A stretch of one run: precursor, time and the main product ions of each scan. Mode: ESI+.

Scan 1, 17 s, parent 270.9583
strong (>30%): 135.0032 104.9925 80.9481
medium (5-30%): 234.9817 225.0347 214.0068 212.9998 203.0532 165.0136 116.9925 96.9219 90.9768 82.9451
weak (<5%): 136.0066 134.0193 98.9189 62.9821

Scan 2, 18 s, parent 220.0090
strong (>30%): 162.0503 90.9768 82.9451
medium (5-30%): 203.0532 177.0614 164.0296 159.0507 134.0190 116.9925 88.9975 80.9480 62.9822
weak (<5%): 203.0409 191.0406 163.0536 160.9822 128.9925 120.0035 104.9925 90.0551 87.9771

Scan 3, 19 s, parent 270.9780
strong (>30%): 135.0033 80.9481
medium (5-30%): 234.9817 212.9999 104.9925 82.9451
weak (<5%): 214.0065 212.9749 165.0137 136.0066 116.9925 96.9220 90.9768

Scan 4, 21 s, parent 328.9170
strong (>30%): 135.0032 80.9481
medium (5-30%): 234.9817 212.9999 203.0531 176.0659 96.9219 82.9451
weak (<5%): 292.9404 270.9582 212.9754

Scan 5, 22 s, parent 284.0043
strong (>30%): 152.0570
medium (5-30%): 226.0455 164.9208 149.0187 80.9481
weak (<5%): 204.0637 169.9859 163.9756 153.0603 153.0544 90.9768 82.9451

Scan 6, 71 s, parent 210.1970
strong (>30%): 210.1968
medium (5-30%): 192.1019 151.0390 125.0951 80.9480
weak (<5%): 167.1546 156.9001 87.0442 69.0239 64.0163

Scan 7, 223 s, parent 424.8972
strong (>30%): 288.9220 220.9348 90.9767
medium (5-30%): 405.9782 314.2230 207.9825 194.2374 151.9458 111.0952
weak (<5%): 96.8833

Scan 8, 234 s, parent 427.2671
strong (>30%): 427.2671
medium (5-30%): 389.6659 320.7697 293.7672 133.0859 106.1378 101.0961 91.8906 90.9768 89.0599 59.0498
weak (<5%): 197.0996 108.9136 106.0605 63.0690

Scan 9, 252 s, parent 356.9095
strong (>30%): 220.9349 90.9767
medium (5-30%): 288.9223 74.0968
weak (<5%): 297.8190 259.2044 221.9386 181.1994 118.0028 80.9480 54.9649

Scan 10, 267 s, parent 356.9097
strong (>30%): 220.9348 90.9767
medium (5-30%): 288.9220 80.9482
weak (<5%): 352.1968 334.1325 247.9266 244.2674 240.2754 177.9043 175.1874 175.1113 53.9607

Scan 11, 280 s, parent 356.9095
strong (>30%): 220.9349 90.9767
medium (5-30%): 288.9221 80.9480
weak (<5%): 244.2791 243.9680 209.0566 89.0602 78.9420 71.9233 62.9092 60.9827 58.9078

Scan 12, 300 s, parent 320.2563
strong (>30%): 320.2562
medium (5-30%): 199.1699 184.8896 82.9451 80.9481
weak (<5%): 303.2326 149.0378 104.0980 90.9769

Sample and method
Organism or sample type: Homo sapiens
MS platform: Q Exactive
Material: serum
Data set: U19 T1000 Serum Untargeted Metabolomics
